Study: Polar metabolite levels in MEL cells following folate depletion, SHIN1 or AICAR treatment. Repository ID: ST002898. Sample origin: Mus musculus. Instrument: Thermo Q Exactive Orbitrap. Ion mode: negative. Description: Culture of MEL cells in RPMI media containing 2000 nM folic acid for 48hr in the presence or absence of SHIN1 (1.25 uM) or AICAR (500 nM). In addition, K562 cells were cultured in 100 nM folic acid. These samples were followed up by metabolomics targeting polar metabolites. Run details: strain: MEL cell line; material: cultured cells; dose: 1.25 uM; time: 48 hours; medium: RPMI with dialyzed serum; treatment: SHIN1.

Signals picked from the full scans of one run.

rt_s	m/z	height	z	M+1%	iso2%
248	278.051	7.6e4	-	-	-
248	155.071	7.2e4	-	-	-
248	103.040	6.4e4	-	-	-
249	331.030	5.2e5	-	-	-
249	110.036	4.3e5	-	-	-
249	122.967	8.5e4	-	-	-
249	188.056	8.5e4	-	-	-
249	228.126	6.5e4	-	-	-
249	269.041	6.4e4	-	-	-
250	210.002	1.6e5	-	-	-
250	294.993	1.5e5	-	-	-
250	97.041	7.7e4	-	-	-
250	141.007	7.3e4	-	-	-
250	348.057	6.8e4	-	-	-
250	267.062	6.8e4	-	-	-
252	115.003	5.7e5	-	-	-
252	438.105	1.5e5	-	-	-
252	288.007	1.1e5	-	-	-
252	103.048	8.1e4	-	-	-
253	232.046	4.6e5	1	11	-
253	429.078	3.7e5	1	24	-
253	301.020	2.8e5	-	-	-
253	408.083	2.7e5	-	-	-
253	270.025	2.5e5	-	-	-
253	292.067	9.5e4	-	-	-
253	173.045	9.5e4	-	-	-
253	367.069	6.3e4	-	-	-
255	298.056	4.4e5	1	14	-
255	351.074	2.5e5	-	-	-
255	113.024	2.2e5	-	-	-
255	184.061	1.9e5	-	-	-
255	201.040	1.9e5	-	-	-
255	159.041	1.8e5	-	-	-
255	253.046	1.4e5	-	-	-
255	100.004	1.2e5	-	-	-
255	507.114	1.1e5	-	-	-
255	231.050	1.0e5	-	-	-
255	433.079	1.0e5	-	-	-
255	425.074	1.0e5	-	-	-
255	367.105	9.6e4	-	-	-
255	333.064	9.3e4	-	-	-
255	332.034	8.8e4	-	-	-
255	393.084	8.7e4	-	-	-
255	469.100	7.4e4	-	-	-
255	319.030	7.1e4	-	-	-
255	521.125	6.9e4	-	-	-
255	407.098	6.5e4	-	-	-
255	325.184	6.2e4	-	-	-
255	378.084	6.0e4	-	-	-
256	147.030	9.0e5	1	6	-
256	225.051	8.7e5	1	12	-
256	304.067	2.9e5	-	-	-
256	224.043	2.6e5	-	-	-
256	271.056	1.7e5	-	-	-
256	185.020	1.4e5	-	-	-
256	75.026	1.4e5	-	-	-
256	260.040	1.4e5	-	-	-
256	323.079	1.2e5	-	-	-
256	378.072	1.0e5	-	-	-
256	238.127	7.8e4	-	-	-
256	116.051	7.5e4	-	-	-
256	218.067	7.3e4	-	-	-
256	496.093	6.6e4	-	-	-
256	283.029	6.6e4	-	-	-
256	208.985	6.4e4	-	-	-
258	75.006	8.5e5	-	-	-
258	163.015	3.4e5	-	-	-
258	251.067	2.7e5	-	-	-
258	320.067	2.5e5	-	-	-
258	337.094	6.6e4	-	-	-
259	477.099	4.5e5	1	26	-
259	286.056	3.7e5	-	-	-
259	229.035	3.6e5	-	-	-
259	523.110	8.5e4	-	-	-
259	389.083	7.6e4	-	-	-
259	554.101	6.9e4	-	-	-
259	375.037	6.4e4	-	-	-
260	195.041	3.9e5	-	-	-
260	177.040	2.6e5	-	-	-
260	177.030	1.4e5	-	-	-
260	393.031	1.1e5	-	-	-
260	247.045	9.1e4	-	-	-
260	259.009	7.3e4	-	-	-
262	359.073	4.0e5	1	23	-
262	74.991	3.1e5	-	-	-
262	317.062	2.6e5	-	-	-
262	125.996	1.4e5	-	-	-
262	305.062	9.1e4	-	-	-
262	103.031	8.7e4	-	-	-
262	154.993	7.7e4	-	-	-
262	170.997	7.6e4	-	-	-
263	88.988	2.0e5	-	-	-
263	75.000	1.7e5	-	-	-
263	399.041	1.3e5	-	-	-
263	128.942	1.0e5	-	-	-
263	344.098	8.8e4	-	-	-
263	74.997	8.2e4	-	-	-
263	74.025	7.5e4	-	-	-
263	263.040	6.5e4	-	-	-
265	102.976	2.0e5	-	-	-
265	464.065	1.0e5	-	-	-
265	128.968	7.4e4	-	-	-
265	136.015	6.9e4	-	-	-
265	239.019	6.1e4	-	-	-
266	365.036	1.9e5	-	-	-
266	305.015	1.5e5	-	-	-
266	549.089	1.3e5	-	-	-
266	263.004	7.5e4	-	-	-
266	186.986	7.0e4	-	-	-
266	142.051	6.5e4	-	-	-
268	178.051	7.6e5	-	-	-
268	127.003	7.3e5	-	-	-
268	407.063	5.2e5	-	-	-
268	319.047	5.2e5	-	-	-
268	172.958	4.9e5	-	-	-
268	367.052	4.5e5	-	-	-
268	347.023	3.9e5	-	-	-
268	363.074	3.2e5	-	-	-
268	423.078	3.2e5	-	-	-
268	332.062	2.8e5	-	-	-
268	377.053	2.3e5	-	-	-
268	228.996	1.9e5	-	-	-
268	314.091	1.6e5	-	-	-
268	309.046	1.5e5	-	-	-
268	285.072	1.3e5	-	-	-
268	327.083	1.3e5	-	-	-
268	343.078	1.2e5	-	-	-
268	439.036	1.2e5	-	-	-
268	233.030	1.1e5	-	-	-
268	376.069	1.0e5	-	-	-
268	124.988	9.7e4	-	-	-
268	377.072	9.4e4	-	-	-
268	446.093	8.3e4	-	-	-
268	268.046	7.9e4	-	-	-
268	392.051	7.4e4	-	-	-
268	304.036	7.0e4	-	-	-
269	169.062	8.1e4	-	-	-
269	725.045	8.1e4	-	-	-
270	103.007	7.4e5	-	-	-
270	75.026	2.7e5	-	-	-
270	75.002	1.7e5	-	-	-
270	127.015	1.3e5	-	-	-
270	102.992	9.7e4	-	-	-
270	444.094	8.2e4	-	-	-
272	441.052	5.2e5	1	17	-
272	320.955	3.3e5	-	-	-
272	132.002	2.3e5	-	-	-
272	144.002	2.2e5	-	-	-
272	357.074	2.2e5	-	-	-
272	445.090	1.9e5	-	-	-
272	418.079	7.8e4	-	-	-
273	308.991	4.3e5	-	-	-
273	273.025	3.3e5	-	-	-
273	216.070	3.2e5	-	-	-
273	288.929	2.7e5	-	-	-
273	75.014	1.9e5	-	-	-
273	351.019	1.2e5	-	-	-
273	103.013	1.0e5	-	-	-
273	154.994	8.7e4	-	-	-
273	129.056	6.6e4	-	-	-
275	75.011	9.6e5	-	-	-
275	75.012	4.2e5	-	-	-
275	353.036	3.2e5	-	-	-
275	449.037	2.9e5	-	-	-
275	103.008	2.7e5	-	-	-
275	380.083	2.0e5	-	-	-
275	677.046	1.8e5	-	-	-
275	171.077	1.0e5	-	-	-
275	149.042	8.9e4	-	-	-
276	103.007	6.2e5	-	-	-
276	394.965	3.6e5	-	-	-
276	199.072	2.0e5	-	-	-
276	207.014	9.5e4	-	-	-
276	290.040	7.3e4	-	-	-
276	91.720	7.0e4	-	-	-
277	237.025	5.3e5	-	-	-
277	127.003	3.7e5	-	-	-
277	221.018	2.1e5	-	-	-
279	433.023	7.2e5	1	20	-
279	115.999	4.7e5	-	-	-
279	329.012	3.3e5	-	-	-
279	313.037	3.1e5	-	-	-
279	117.024	2.8e5	-	-	-
279	307.030	2.3e5	-	-	-
279	377.034	1.7e5	-	-	-
279	288.041	1.4e5	-	-	-
279	163.013	1.1e5	-	-	-
279	101.005	9.0e4	-	-	-
279	366.045	8.4e4	-	-	-
279	158.993	8.3e4	-	-	-
279	315.083	7.9e4	-	-	-
279	334.017	6.5e4	-	-	-
280	361.039	3.5e5	-	-	-
280	330.015	2.3e5	-	-	-
280	418.031	2.1e5	-	-	-
280	388.020	1.2e5	-	-	-
280	132.012	1.2e5	-	-	-
280	89.001	1.1e5	-	-	-
280	96.985	9.3e4	-	-	-
280	116.985	9.0e4	-	-	-
